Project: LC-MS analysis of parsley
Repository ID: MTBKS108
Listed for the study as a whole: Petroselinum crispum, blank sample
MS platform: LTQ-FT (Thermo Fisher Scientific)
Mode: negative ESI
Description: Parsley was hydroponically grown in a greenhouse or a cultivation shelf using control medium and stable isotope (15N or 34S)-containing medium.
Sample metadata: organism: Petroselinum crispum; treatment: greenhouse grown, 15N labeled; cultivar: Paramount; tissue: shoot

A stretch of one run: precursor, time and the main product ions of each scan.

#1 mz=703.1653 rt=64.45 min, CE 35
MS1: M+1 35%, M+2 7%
strong (>30%): 661.2768
medium (5-30%): 660.5988
weak (<5%): 658.9999 618.8529 515.2455 616.8257

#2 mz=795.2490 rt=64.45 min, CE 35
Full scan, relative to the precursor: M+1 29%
strong (>30%): 750.9478 751.6338
medium (5-30%): 730.8685 772.7136 777.4133 754.7481 570.3808 587.1736 704.9846 711.4695

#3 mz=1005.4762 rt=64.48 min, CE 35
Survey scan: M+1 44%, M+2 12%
strong (>30%): 309.1337
medium (5-30%): 987.3947 943.2881 986.1351
weak (<5%): 936.3972 985.5042 291.1761 975.2649 485.2236 961.1060

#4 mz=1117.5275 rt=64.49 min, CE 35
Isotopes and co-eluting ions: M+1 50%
strong (>30%): 1029.5073 1099.3138 1011.4504
medium (5-30%): 1073.3510 707.3561 985.4424 327.2494 1028.8928 1055.3374 751.5138

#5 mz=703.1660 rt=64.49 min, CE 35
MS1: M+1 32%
strong (>30%): 661.2687
medium (5-30%): 660.5829
weak (<5%): 659.0817 619.1391 515.2338 617.3932 686.8738

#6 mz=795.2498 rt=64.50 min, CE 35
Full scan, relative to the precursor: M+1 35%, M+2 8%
strong (>30%): 751.3517 730.7890
medium (5-30%): 587.2713 777.5569 772.6724 659.4744 733.2144 750.7104 675.5220 737.6822

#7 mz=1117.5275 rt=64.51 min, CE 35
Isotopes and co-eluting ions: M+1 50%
strong (>30%): 1012.2655 1100.4972 1030.5239 1029.8352 1074.2524
medium (5-30%): 986.4089 1099.6469 708.2273 707.3075 327.1967

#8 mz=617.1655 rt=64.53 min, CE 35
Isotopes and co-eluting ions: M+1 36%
strong (>30%): 409.1469 573.2374
medium (5-30%): 453.1072 471.0891
weak (<5%): 289.1110 211.1388 599.2371 269.2004 571.1102 245.2539

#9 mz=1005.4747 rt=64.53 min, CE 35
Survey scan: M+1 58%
strong (>30%): 309.1533 986.2042 985.5981
medium (5-30%): 987.1897 943.5477 871.1830 842.4436 969.3983 982.7516 695.7794

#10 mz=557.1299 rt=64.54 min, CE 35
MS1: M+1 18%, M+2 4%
strong (>30%): 513.1419
weak (<5%): 471.2225 349.2220 469.2313 535.0941 163.0017 542.2222 538.6845

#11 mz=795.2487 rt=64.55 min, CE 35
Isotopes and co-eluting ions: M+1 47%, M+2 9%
strong (>30%): 751.1153 731.0417 773.0195
medium (5-30%): 677.2117 777.6849 737.5353 759.2235 617.4278 707.0224 621.2364

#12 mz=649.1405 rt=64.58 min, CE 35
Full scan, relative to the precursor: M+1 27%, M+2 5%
strong (>30%): 605.1198
medium (5-30%): 631.3130
weak (<5%): 585.6263 630.4942 564.1768 469.1545 617.2986 561.9418 589.4276 597.2681

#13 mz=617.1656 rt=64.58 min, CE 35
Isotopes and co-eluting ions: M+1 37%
strong (>30%): 409.1786 573.2529
medium (5-30%): 453.2322
weak (<5%): 471.1509 289.0720 599.1025 211.1131 427.3226 229.0810 423.3957

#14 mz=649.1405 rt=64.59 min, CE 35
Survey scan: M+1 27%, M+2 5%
strong (>30%): 606.3076
medium (5-30%): 632.4083 605.6739 604.6299 641.5264 587.2227 603.7176 627.5346 256.0289 314.0583

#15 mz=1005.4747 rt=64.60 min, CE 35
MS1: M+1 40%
strong (>30%): 309.1253 985.7861 961.2947
medium (5-30%): 987.4990 861.5474 943.4069 835.5460 910.7635 767.0920 586.5645

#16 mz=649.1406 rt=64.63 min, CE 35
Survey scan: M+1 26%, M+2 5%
strong (>30%): 605.2161
weak (<5%): 617.0325 631.4229 602.9981 630.7620 491.3160 501.2850 499.3903 571.2584 559.4289

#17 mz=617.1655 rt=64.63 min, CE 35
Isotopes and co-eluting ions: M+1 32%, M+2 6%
strong (>30%): 409.1993 573.1612
medium (5-30%): 453.1497
weak (<5%): 471.0466 289.0177 211.1093 599.3167 216.9704 555.3052

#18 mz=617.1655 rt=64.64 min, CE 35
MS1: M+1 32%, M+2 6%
strong (>30%): 410.2372 574.1265 409.2231
medium (5-30%): 454.1870 453.1628 472.2001
weak (<5%): 289.1111 571.9531 211.0387 212.0958

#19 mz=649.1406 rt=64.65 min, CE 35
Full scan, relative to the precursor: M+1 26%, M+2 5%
strong (>30%): 606.2908 632.2739
medium (5-30%): 603.5727 604.3693 563.8989 641.0547 587.0086 510.7868 595.2714 588.5857

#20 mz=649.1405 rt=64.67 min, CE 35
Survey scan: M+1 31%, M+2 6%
strong (>30%): 605.2034
medium (5-30%): 617.1271 631.0942
weak (<5%): 587.0887 528.9111 513.2415 586.2429 546.4808 453.0887 588.6570

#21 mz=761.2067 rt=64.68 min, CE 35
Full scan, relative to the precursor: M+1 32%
strong (>30%): 615.2225 573.1996 571.1259 617.0231 427.2266 655.1706
medium (5-30%): 469.2053 717.1128 621.3407 473.2216

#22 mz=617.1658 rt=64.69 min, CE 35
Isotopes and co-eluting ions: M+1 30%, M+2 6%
strong (>30%): 410.2939 574.3167 409.2335
medium (5-30%): 454.1304 573.5533 289.9951 472.2456 599.8110
weak (<5%): 600.6775 453.2500

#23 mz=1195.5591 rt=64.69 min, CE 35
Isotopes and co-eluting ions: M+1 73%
strong (>30%): 1177.4290 1133.6155 1151.4967
medium (5-30%): 1119.2501 1175.0162 1115.7778 1150.8604 910.7000 1069.9548 563.5708

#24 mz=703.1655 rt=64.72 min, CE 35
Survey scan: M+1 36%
strong (>30%): 659.0544
medium (5-30%): 451.2737
weak (<5%): 615.3266 617.1281 659.6889

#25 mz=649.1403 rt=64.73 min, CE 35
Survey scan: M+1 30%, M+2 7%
strong (>30%): 606.1231
medium (5-30%): 632.4708 631.4718 604.0992
weak (<5%): 606.7650 640.3652 337.2640 619.5146 609.0179 612.2764

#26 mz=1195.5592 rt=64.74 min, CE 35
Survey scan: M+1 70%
strong (>30%): 1133.7600 1079.2655 1177.4165
medium (5-30%): 1103.0332 885.5734 1173.3994 1064.8857 735.4747 1091.3003 997.1860

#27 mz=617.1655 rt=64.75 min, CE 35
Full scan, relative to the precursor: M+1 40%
strong (>30%): 410.2390 574.0924 409.1772
medium (5-30%): 454.2725 211.1583 582.0120 289.1381 453.1974 600.2671 542.3348

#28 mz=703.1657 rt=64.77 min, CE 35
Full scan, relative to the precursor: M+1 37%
strong (>30%): 659.0157
medium (5-30%): 451.2884
weak (<5%): 617.0616 615.0593

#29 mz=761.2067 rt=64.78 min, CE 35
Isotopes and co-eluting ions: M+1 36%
strong (>30%): 616.2490 572.2406 574.2308 428.1885 427.2360
medium (5-30%): 615.0828 656.3399 571.2313 621.2985 618.1819

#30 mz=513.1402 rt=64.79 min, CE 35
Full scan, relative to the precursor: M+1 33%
strong (>30%): 349.1211 469.2419 162.9884 504.1403
medium (5-30%): 466.7051 445.2792 409.1717 476.9974 495.3715 357.0377

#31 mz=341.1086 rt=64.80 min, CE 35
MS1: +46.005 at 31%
strong (>30%): 179.0819 323.2223 313.0757
medium (5-30%): 325.2469 297.1504 112.9906 161.0290 118.8839 305.3725 131.0346

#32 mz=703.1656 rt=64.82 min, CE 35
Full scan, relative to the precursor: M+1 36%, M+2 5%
strong (>30%): 659.0147
medium (5-30%): 451.2458
weak (<5%): 615.1854 617.0849

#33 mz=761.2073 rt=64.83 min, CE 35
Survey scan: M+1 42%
strong (>30%): 616.1854 574.2660 572.0537 618.2499 615.2346
medium (5-30%): 718.0949 571.1682 427.2969 656.2320 428.1831

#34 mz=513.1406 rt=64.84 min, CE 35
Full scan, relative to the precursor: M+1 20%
strong (>30%): 349.0909 162.9458 469.2073
medium (5-30%): 495.3454 467.0342 366.9757 477.3116 425.0532 201.2101 243.2251

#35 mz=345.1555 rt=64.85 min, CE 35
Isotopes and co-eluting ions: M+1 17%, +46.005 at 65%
strong (>30%): 301.2579 183.1922 160.9929 327.2510
medium (5-30%): 280.9775 309.1751 225.0788 177.1546
weak (<5%): 112.9943 147.1815

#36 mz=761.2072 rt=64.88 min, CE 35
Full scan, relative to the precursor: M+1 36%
strong (>30%): 616.2252 574.2722 572.1575 428.1986 618.2108 656.1396 615.1447 718.2018 571.2087
medium (5-30%): 427.1277

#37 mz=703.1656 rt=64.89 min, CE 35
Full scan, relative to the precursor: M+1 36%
strong (>30%): 660.1062
weak (<5%): 452.1294 618.0042 587.2092 685.4808 616.2767 451.2318 686.3706 635.2563 619.8082

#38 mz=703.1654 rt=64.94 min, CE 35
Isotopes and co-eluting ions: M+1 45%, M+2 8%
strong (>30%): 660.1943
medium (5-30%): 452.2922 659.1242
weak (<5%): 618.0150 671.5621 451.1953 616.4028 474.1634 685.6672 556.1059

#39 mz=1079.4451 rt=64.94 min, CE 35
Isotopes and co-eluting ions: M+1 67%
strong (>30%): 748.5341 883.1223 1061.3588 1062.6952 1047.4717 974.8961 777.5166 1033.5388
medium (5-30%): 889.5442 565.5785

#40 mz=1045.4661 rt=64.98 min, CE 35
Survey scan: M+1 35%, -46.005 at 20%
strong (>30%): 957.5404 715.6005 1001.2799 692.0708 585.1940 955.4097
medium (5-30%): 813.3718 473.3521 868.8463 985.3042

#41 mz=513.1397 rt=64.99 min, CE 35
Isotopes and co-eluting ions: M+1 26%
strong (>30%): 349.1696 469.2556 163.0453
medium (5-30%): 495.0319 467.3821 455.1288 325.0488 477.2224 441.5411 291.3202

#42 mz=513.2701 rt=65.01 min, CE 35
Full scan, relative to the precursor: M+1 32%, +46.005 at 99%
strong (>30%): 349.1290 163.0584 469.2659
medium (5-30%): 495.4135 467.2450 477.2411 293.0853 191.0156 367.1320 325.1735

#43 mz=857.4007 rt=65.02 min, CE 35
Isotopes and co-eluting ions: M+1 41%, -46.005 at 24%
strong (>30%): 725.0167 839.4852 813.3240 500.4385 794.1622 810.9024 797.4522 673.3547 727.9811 821.3349

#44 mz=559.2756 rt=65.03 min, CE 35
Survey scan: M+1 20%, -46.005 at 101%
strong (>30%): 513.2227
medium (5-30%): 541.0628 515.4852 397.1090 514.8447 471.3034
weak (<5%): 474.8685 499.5038 255.2804 541.7840

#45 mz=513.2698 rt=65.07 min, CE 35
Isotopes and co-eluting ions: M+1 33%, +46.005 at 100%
strong (>30%): 349.1763 469.1490 163.1233
medium (5-30%): 476.5241 191.0353 385.1237 415.3092 466.9572 451.5037 467.5726

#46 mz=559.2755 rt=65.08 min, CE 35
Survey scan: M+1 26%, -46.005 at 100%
strong (>30%): 513.2835
medium (5-30%): 515.1780 540.9958 514.3542 397.3478
weak (<5%): 461.0505 479.1216 455.5094 526.7657 511.7869

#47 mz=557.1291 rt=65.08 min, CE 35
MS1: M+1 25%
strong (>30%): 513.1537
weak (<5%): 478.9423 470.9772 537.1548 473.3384 539.2231 388.9670 529.5251

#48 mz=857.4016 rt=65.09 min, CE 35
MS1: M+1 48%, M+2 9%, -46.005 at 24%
strong (>30%): 839.1314 813.0012 587.2499 779.5292
medium (5-30%): 605.4515 435.2471 741.8373 690.3502 268.9611 727.4659

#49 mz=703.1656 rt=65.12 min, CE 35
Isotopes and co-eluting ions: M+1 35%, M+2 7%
strong (>30%): 660.1917
medium (5-30%): 659.2820
weak (<5%): 452.2377 618.1223 616.2149 686.0908 451.2217

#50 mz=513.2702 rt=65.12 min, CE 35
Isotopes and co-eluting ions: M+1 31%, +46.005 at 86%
strong (>30%): 349.1003 163.0648 469.3387
medium (5-30%): 467.2576 437.2635 293.1895 148.8419 421.7890 191.0384
weak (<5%): 494.3002

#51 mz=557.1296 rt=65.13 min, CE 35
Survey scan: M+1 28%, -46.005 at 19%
strong (>30%): 513.1537
medium (5-30%): 539.2477
weak (<5%): 471.1367 538.2964 415.4838 495.0461 497.1878 349.0725 510.0551 257.1584

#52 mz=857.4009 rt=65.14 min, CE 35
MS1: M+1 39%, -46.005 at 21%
strong (>30%): 813.2626 834.9041 837.1129 769.6017
medium (5-30%): 810.7930 773.4401 633.4686 635.5977 722.8578 606.2695

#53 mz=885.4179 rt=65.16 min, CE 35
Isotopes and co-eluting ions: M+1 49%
strong (>30%): 855.4464 867.2435 823.3685
medium (5-30%): 735.3996 503.2309 797.3496 841.3189 267.1218 767.4701 837.3609

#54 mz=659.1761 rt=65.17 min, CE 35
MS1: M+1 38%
strong (>30%): 451.2461 615.2622
medium (5-30%): 513.1120 495.1367 641.3206 555.1939 627.0525
weak (<5%): 391.1801 620.3773 639.3458

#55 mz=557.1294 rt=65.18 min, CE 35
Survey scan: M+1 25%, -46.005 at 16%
strong (>30%): 513.1666
weak (<5%): 469.1009 349.2124 471.0602 534.8458 479.2654 539.4798 521.2855

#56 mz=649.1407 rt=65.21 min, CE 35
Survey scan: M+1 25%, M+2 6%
strong (>30%): 605.1412
weak (<5%): 619.4793 550.2906 518.3422 571.3745 212.1643

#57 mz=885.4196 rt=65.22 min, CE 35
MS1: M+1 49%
strong (>30%): 855.4142 867.3748 823.3805
medium (5-30%): 735.3425 503.2936 797.3466 779.2523 485.1700 267.2088 767.2509

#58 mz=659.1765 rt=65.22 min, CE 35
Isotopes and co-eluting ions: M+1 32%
strong (>30%): 451.1827 615.3351
medium (5-30%): 513.1331 627.2095 495.1239
weak (<5%): 555.1834 583.3043 641.2289 391.2880 331.2932

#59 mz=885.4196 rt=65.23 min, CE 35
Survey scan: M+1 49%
strong (>30%): 856.3439 868.4365 824.3580 736.3895
medium (5-30%): 504.3265 842.3527 798.3062 838.3146 768.4833 503.1749

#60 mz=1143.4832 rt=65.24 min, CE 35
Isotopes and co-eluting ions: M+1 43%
strong (>30%): 867.4205 1125.3284 1013.4232
medium (5-30%): 1083.4584 807.2614 1065.5000 1049.3403 868.4172 1081.4258
weak (<5%): 849.3219

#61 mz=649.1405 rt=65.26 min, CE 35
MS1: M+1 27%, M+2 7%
strong (>30%): 605.1697
weak (<5%): 631.3892 616.1658 603.0174 617.3862 531.2178 573.2023 569.0976

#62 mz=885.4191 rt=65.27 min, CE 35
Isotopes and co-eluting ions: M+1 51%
strong (>30%): 855.4211 867.3737 823.4300
medium (5-30%): 503.1920 735.2834 797.2693 841.3304 767.2635 485.2907 753.5363

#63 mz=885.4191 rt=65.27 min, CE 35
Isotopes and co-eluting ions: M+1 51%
strong (>30%): 868.4382 856.4431 824.3781 736.3045
medium (5-30%): 798.3832 842.3398 504.3895 503.2781 838.3908 768.4642

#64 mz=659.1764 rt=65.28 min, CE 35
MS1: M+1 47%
strong (>30%): 451.1221 615.1503
medium (5-30%): 513.2338 495.1406 627.3667
weak (<5%): 331.0468 349.3265 468.9094 391.2191 582.9758

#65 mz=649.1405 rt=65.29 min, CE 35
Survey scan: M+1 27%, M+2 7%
strong (>30%): 606.2507
medium (5-30%): 631.3714 626.9188 618.5954 632.4274 605.5257 604.6066 604.0057 576.4846 513.0660

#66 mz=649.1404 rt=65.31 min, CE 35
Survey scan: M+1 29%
strong (>30%): 605.1440
medium (5-30%): 603.2321
weak (<5%): 397.9053 631.4542 613.1149 628.7668 399.2054 617.1172 571.7364 431.4760

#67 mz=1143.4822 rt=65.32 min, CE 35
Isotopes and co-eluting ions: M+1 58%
strong (>30%): 867.3372 1125.2865
medium (5-30%): 1013.4438 807.3731 1083.4886 1049.2896 1063.1814 1081.3777
weak (<5%): 868.6243 1065.3839

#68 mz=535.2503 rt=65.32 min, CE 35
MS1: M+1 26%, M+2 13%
strong (>30%): 457.3172 501.3471
medium (5-30%): 491.2296
weak (<5%): 447.3467 517.1313 299.1899 389.2449

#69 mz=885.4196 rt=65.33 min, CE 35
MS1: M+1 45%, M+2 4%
strong (>30%): 856.3935 868.3625 824.4413
medium (5-30%): 736.4476 842.3806 798.2796 504.3507 768.3672 823.7283 503.3752

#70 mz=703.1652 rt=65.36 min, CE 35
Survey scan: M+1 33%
strong (>30%): 659.0351
weak (<5%): 617.0862 451.1886 615.1557

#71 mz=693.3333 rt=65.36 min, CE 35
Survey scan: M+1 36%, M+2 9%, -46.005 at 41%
strong (>30%): 647.2414
medium (5-30%): 649.2662 661.2436 397.2416 675.1177 646.4017 670.9630
weak (<5%): 633.3294 351.4245 660.4671

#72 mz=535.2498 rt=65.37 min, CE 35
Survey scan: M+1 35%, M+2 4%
strong (>30%): 457.2765 501.3029
medium (5-30%): 491.3598
weak (<5%): 447.2295 389.3047

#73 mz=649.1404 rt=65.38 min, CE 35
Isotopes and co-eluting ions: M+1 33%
strong (>30%): 606.1121
medium (5-30%): 604.1086 631.3915 581.9185 632.2838
weak (<5%): 614.1723 566.1157 253.9384 399.3746 561.7331

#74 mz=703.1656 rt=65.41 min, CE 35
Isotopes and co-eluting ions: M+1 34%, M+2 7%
strong (>30%): 659.0732
weak (<5%): 617.1922 451.2365 615.2801 513.2686

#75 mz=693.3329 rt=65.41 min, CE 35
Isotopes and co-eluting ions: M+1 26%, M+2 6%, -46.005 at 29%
strong (>30%): 647.1511
medium (5-30%): 649.2531 397.1578 661.3085
weak (<5%): 675.1884 647.9213 669.1926 631.1982 547.2332 415.1495

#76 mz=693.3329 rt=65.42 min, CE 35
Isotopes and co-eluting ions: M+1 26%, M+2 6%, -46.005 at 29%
strong (>30%): 648.0438
medium (5-30%): 416.3077 397.8016 676.1552 649.7700
weak (<5%): 279.2199 637.4476 662.1944 632.4981 471.4902

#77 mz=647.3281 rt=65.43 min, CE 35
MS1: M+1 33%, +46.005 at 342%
strong (>30%): 397.1180 415.2376
medium (5-30%): 587.1312 253.0753 235.1830
weak (<5%): 563.2498 249.2023 605.1668 603.3713 615.1893

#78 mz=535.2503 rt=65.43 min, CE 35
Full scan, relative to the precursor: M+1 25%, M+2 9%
strong (>30%): 457.3254 501.2888
medium (5-30%): 491.3470
weak (<5%): 447.3611 513.3204

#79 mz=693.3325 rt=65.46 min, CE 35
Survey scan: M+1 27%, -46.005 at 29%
strong (>30%): 647.2288
medium (5-30%): 397.2330
weak (<5%): 649.2337 661.0750 415.1201 675.2943 617.2435 633.2471 599.3752 618.8427

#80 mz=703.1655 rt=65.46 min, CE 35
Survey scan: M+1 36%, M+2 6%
strong (>30%): 659.0599
weak (<5%): 617.1939 451.2785 615.2856

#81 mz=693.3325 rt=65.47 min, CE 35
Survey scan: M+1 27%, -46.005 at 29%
strong (>30%): 647.7715 648.4182
medium (5-30%): 631.5928 661.9362 650.2901 397.3087 675.3597 656.3571 676.1639 618.4021

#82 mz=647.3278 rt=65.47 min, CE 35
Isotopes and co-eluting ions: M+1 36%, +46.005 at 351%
strong (>30%): 397.1766 415.1859
medium (5-30%): 253.0570 235.1481 249.2871
weak (<5%): 587.2487 287.1350 305.2232 605.1010 378.9783

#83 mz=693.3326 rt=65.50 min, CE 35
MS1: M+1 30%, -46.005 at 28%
strong (>30%): 648.1522
weak (<5%): 574.2910 398.2006 631.2242 600.2858 546.4157 397.3472 596.5413 593.4797 675.9919

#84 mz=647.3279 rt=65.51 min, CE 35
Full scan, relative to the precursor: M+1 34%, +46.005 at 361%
strong (>30%): 397.2441 415.2363
medium (5-30%): 253.0963
weak (<5%): 235.0545 249.1743 287.1125 305.1949 587.2132 605.1187 323.1632

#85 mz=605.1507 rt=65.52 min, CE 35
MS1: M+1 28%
strong (>30%): 269.0398 563.2151 545.1324
medium (5-30%): 473.2196 311.1879 443.1911
weak (<5%): 569.2590 587.2997 455.2109

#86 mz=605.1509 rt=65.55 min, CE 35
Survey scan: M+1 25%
strong (>30%): 269.0643 563.1452 545.2547
medium (5-30%): 473.1922
weak (<5%): 569.3687 311.1964 587.1382 455.2979 443.1924 561.4443

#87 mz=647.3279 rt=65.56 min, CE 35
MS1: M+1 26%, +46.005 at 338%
strong (>30%): 397.1447 398.1619 415.1957 416.1450
medium (5-30%): 253.0527 254.1070
weak (<5%): 287.0902 250.2299 236.1731 235.1292

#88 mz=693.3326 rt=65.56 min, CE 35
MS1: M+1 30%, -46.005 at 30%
strong (>30%): 651.0695 631.1108 649.2873 635.4603 648.6530
medium (5-30%): 545.2661 268.9875 673.8563 463.3564 658.9245

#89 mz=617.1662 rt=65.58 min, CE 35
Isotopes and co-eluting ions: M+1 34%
strong (>30%): 409.2309 573.2651
medium (5-30%): 453.2770 471.0601 599.1856
weak (<5%): 289.0710 217.1478 299.2325 307.1757 585.3674

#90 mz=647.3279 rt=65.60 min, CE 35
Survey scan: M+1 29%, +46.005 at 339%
strong (>30%): 397.1332 398.1660 415.1406 416.2260
medium (5-30%): 235.2302 253.2259 588.3110 287.0947
weak (<5%): 254.2916 616.2851

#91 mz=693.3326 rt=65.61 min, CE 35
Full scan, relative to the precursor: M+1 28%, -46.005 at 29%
strong (>30%): 649.2354 631.0112 651.2939 653.2232 648.6246
medium (5-30%): 663.1126 635.5194 473.1369 397.2398 646.9286

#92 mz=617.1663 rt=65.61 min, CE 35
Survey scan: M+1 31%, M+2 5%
strong (>30%): 409.2477 573.1559
medium (5-30%): 453.2107 471.0897
weak (<5%): 289.2393 599.2990 217.1203 307.0688 570.7302 427.1956

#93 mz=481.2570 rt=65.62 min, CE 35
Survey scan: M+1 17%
strong (>30%): 245.0280
medium (5-30%): 253.2578 153.0199 227.1135
weak (<5%): 280.9496 437.3039 331.1488 168.9780 446.1747

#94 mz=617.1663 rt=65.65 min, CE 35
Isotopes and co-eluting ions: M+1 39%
strong (>30%): 409.1932 573.2458 453.1454
medium (5-30%): 471.2096 599.2655
weak (<5%): 289.0093 572.6385 427.2671 307.1570 434.9893

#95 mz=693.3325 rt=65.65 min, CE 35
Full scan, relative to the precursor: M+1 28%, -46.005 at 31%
strong (>30%): 649.1917 631.1052 653.4281
medium (5-30%): 676.8688 651.0856 399.3060 279.3280 648.5173 473.3884 573.0248

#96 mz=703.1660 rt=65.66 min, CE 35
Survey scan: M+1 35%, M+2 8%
strong (>30%): 660.2383
medium (5-30%): 659.6150
weak (<5%): 618.1408 565.2590 658.0939 657.3437 686.3025 616.5537 668.2270 450.9670

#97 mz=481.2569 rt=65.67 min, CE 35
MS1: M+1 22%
strong (>30%): 245.0027
medium (5-30%): 253.2469 152.9953
weak (<5%): 227.1096 281.0551 463.3203 421.3146 169.0306 419.3999 171.0200

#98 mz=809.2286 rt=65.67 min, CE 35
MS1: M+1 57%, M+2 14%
strong (>30%): 478.3588 786.5132 284.1649 790.9515 721.3605 773.7661 442.1484 749.3896 763.5761 253.1978

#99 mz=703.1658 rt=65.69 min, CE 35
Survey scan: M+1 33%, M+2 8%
strong (>30%): 660.2224
medium (5-30%): 659.0131
weak (<5%): 618.1968 576.0490 686.3291 617.3715 545.1420 564.1651

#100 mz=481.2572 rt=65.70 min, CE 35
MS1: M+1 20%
strong (>30%): 245.0491
medium (5-30%): 253.1688 152.9783
weak (<5%): 227.0999 218.9764 463.3545 435.2127 437.0833 330.9890 281.1494

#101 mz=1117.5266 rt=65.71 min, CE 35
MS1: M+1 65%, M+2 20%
strong (>30%): 1029.3518 1099.4700 1011.4009
medium (5-30%): 1073.4219 707.4993 1055.3857 1098.7500 397.1378 751.3992 327.3799

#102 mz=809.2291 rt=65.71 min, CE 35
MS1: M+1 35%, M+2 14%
strong (>30%): 786.6857 764.8298 791.4124 485.0696
medium (5-30%): 706.8997 729.2915 713.3040 556.8856 493.0276 605.3917

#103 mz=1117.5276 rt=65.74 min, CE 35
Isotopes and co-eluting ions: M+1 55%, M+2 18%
strong (>30%): 1099.4982 1029.4508 1011.3309 1073.4326
medium (5-30%): 985.3823 707.3644 1098.7532 327.2023 1055.5192 839.1971

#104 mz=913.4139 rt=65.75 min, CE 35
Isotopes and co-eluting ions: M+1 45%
strong (>30%): 797.3016 869.2490
medium (5-30%): 825.4310 781.3726 459.2747
weak (<5%): 709.2957 565.2820 477.0634 793.6059 673.5822

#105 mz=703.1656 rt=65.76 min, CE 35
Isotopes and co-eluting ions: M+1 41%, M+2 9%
strong (>30%): 660.2332
medium (5-30%): 659.5866 618.1169
weak (<5%): 615.9139 685.1459 658.4954 666.2806 588.1213 657.8085 642.0871

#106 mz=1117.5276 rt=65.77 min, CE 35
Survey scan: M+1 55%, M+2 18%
strong (>30%): 1030.4552 1100.5493 1012.5621 1074.3719
medium (5-30%): 1099.7061 1011.6635 986.4636 1029.7888 708.2300 1056.5520

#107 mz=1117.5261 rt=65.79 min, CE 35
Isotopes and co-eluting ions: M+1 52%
strong (>30%): 1029.3859 1099.4336 1011.5256 1073.3915
medium (5-30%): 985.3044 707.1646 839.3817 1098.8118 751.1055 1055.5035

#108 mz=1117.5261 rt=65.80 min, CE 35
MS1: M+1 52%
strong (>30%): 1030.4196 1100.2936 1012.5652 1074.4750
medium (5-30%): 1011.8173 986.3845 1056.3979 1029.5754 708.3466 327.2164

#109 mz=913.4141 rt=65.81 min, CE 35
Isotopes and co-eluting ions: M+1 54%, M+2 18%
strong (>30%): 797.3760 869.4186
medium (5-30%): 825.3148 781.3579 459.1382
weak (<5%): 476.9189 709.2463 565.3013 477.5541 851.5506

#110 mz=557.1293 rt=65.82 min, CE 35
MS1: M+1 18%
strong (>30%): 513.0614
weak (<5%): 539.2384 471.2122 349.1339 510.9545 469.2347 521.2797 311.2463 485.8112 251.0938

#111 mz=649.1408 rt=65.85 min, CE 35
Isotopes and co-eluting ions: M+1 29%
strong (>30%): 605.2998
medium (5-30%): 397.2538 398.2266
weak (<5%): 587.5682 399.2050 630.3491 245.2431 586.4664 366.8743 603.9206

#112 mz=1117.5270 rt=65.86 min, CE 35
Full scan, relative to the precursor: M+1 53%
strong (>30%): 1030.6156 1100.3828 1012.4360
medium (5-30%): 986.3755 1029.8539 1074.4730 1056.3225 840.2489 752.3607 707.4123

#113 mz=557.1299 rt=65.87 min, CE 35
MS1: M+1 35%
strong (>30%): 513.0556
weak (<5%): 511.1503 471.0691 479.4717 521.3489 349.0874 538.4507 307.2850 539.1162 519.1370

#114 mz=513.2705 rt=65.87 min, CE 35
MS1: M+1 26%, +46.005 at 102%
strong (>30%): 349.0881 469.2513 162.9180
medium (5-30%): 190.8843 495.3563 466.7742 470.6880 379.3013 493.4762 453.3698

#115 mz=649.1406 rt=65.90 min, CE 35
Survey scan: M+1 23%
strong (>30%): 605.1993
medium (5-30%): 397.2869 604.5898
weak (<5%): 616.1447 607.3221 513.8900 606.0248 588.9613 603.3309 415.1736

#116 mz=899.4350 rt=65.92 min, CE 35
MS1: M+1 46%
strong (>30%): 855.3790
medium (5-30%): 881.3111 811.4129 837.2297 767.4065
weak (<5%): 749.5826 793.6425

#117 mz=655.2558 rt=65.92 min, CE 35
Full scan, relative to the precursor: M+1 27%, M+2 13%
strong (>30%): 321.1487
medium (5-30%): 289.1488 611.2006 595.1666 551.4146 303.1392
weak (<5%): 637.1794 291.1998 625.3927 333.1510

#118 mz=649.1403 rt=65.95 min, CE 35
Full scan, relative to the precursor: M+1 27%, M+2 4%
strong (>30%): 605.2364
medium (5-30%): 630.8842
weak (<5%): 487.2795 588.9444 590.1148 611.2894 617.3107 585.8559 629.2370 532.7977
